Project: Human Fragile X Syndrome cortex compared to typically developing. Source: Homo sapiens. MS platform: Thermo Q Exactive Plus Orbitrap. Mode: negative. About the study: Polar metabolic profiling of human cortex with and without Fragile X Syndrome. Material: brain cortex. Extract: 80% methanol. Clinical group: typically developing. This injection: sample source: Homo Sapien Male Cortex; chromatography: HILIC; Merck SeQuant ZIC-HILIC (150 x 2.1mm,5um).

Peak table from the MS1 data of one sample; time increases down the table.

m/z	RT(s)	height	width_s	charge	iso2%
114.055	351	3.3e5	40	-	-
89.020	351	2.9e5	10	-	-
143.107	351	2.5e5	57	-	-
150.039	351	1.2e5	16	-	-
105.437	351	1.1e5	14	-	-
245.078	351	9.8e4	34	-	-
112.984	351	7.8e4	89	-	-
246.110	351	6.8e4	20	-	-
128.043	351	6.5e4	10	-	-
339.123	351	5.8e4	32	-	-
128.023	351	5.7e4	10	-	-
98.210	351	4.8e4	6	-	-
86.023	351	4.4e4	6	-	-
173.117	351	4.0e4	68	-	-
98.099	352	2.5e5	19	-	-
128.049	352	1.0e5	16	-	-
98.097	352	6.9e4	17	-	-
128.022	352	5.9e4	10	-	-
203.092	353	6.0e4	6	-	-
155.009	353	4.8e4	20	-	-
91.210	353	4.6e4	17	-	-
205.089	353	3.7e4	16	-	-
138.055	353	3.6e4	7	-	-
236.005	354	3.6e4	7	-	-
187.072	355	2.4e5	29	-	-
149.046	355	1.5e5	11	-	-
354.107	355	7.6e4	13	1	-
845.871	355	4.9e4	10	-	-
204.079	355	4.3e4	9	-	-
165.018	355	4.1e4	44	-	-
189.131	355	3.9e4	36	-	-
142.998	356	3.7e5	19	-	-
91.099	356	2.9e5	14	-	-
116.049	356	2.4e5	14	-	-
142.065	356	9.1e4	17	-	-
131.035	356	8.7e4	10	-	-
175.062	356	5.7e4	9	-	-
880.891	356	5.4e4	23	-	-
827.861	356	4.8e4	16	-	-
321.066	356	4.7e4	10	-	-
138.019	356	4.6e4	66	-	-
254.015	358	1.3e5	14	-	-
349.126	358	1.3e5	13	1	-
283.069	358	1.3e5	21	1	-
249.055	358	8.9e4	23	-	-
189.078	358	5.0e4	9	-	-
164.115	358	4.6e4	78	-	-
159.092	358	4.1e4	10	-	-
343.058	358	3.8e4	13	-	-
190.072	358	3.6e4	12	-	-
855.852	359	2.7e5	20	1	36
320.062	359	2.2e5	17	-	-
129.018	359	2.1e5	13	-	-
302.052	359	2.0e5	14	1	2
124.990	359	1.3e5	6	-	-
185.056	359	9.5e4	30	-	-
968.927	359	7.7e4	19	-	-
116.034	361	1.3e5	11	-	-
88.996	361	6.3e4	25	-	-
89.020	362	1.8e5	10	-	-
131.035	362	1.5e5	6	-	-
247.063	362	6.2e4	4	-	-
110.999	362	6.1e4	62	-	-
167.057	362	5.2e4	88	-	-
91.210	362	5.0e4	6	-	-
230.104	362	4.3e4	33	-	-
94.029	362	3.9e4	56	-	-
184.062	362	3.8e4	9	-	-
225.064	364	1.4e5	20	1	-
177.033	364	8.0e4	32	-	-
964.913	365	3.0e5	14	1	-
966.928	365	2.7e5	16	1	-
82.028	365	2.1e5	35	-	-
155.082	365	2.1e5	30	-	-
74.023	365	2.0e5	13	-	-
336.058	365	8.8e4	16	-	-
206.163	365	4.4e4	101	-	-
137.071	365	3.9e4	26	-	-
385.075	365	3.5e4	12	-	-
268.060	365	7.2e4	30	-	-
384.061	366	3.1e5	16	1	5
98.023	366	1.8e5	32	-	-
159.077	366	8.0e4	19	-	-
89.050	366	5.4e4	22	-	-
145.033	366	3.6e4	17	-	-
105.099	368	7.6e4	6	-	-
100.039	368	7.2e4	108	-	-
187.062	368	4.8e4	7	-	-
100.984	368	4.3e4	29	-	-
365.120	368	4.2e4	12	-	-
225.089	368	4.0e4	4	-	-
129.018	369	3.7e5	10	-	-
109.040	369	3.6e5	23	-	-
145.051	369	2.9e5	6	-	-
116.034	369	2.1e5	9	-	-
157.051	369	1.6e5	6	-	-
131.035	369	1.6e5	6	-	-
118.040	369	1.6e5	6	-	-
91.029	369	1.5e5	12	-	-
133.051	369	1.3e5	7	-	-
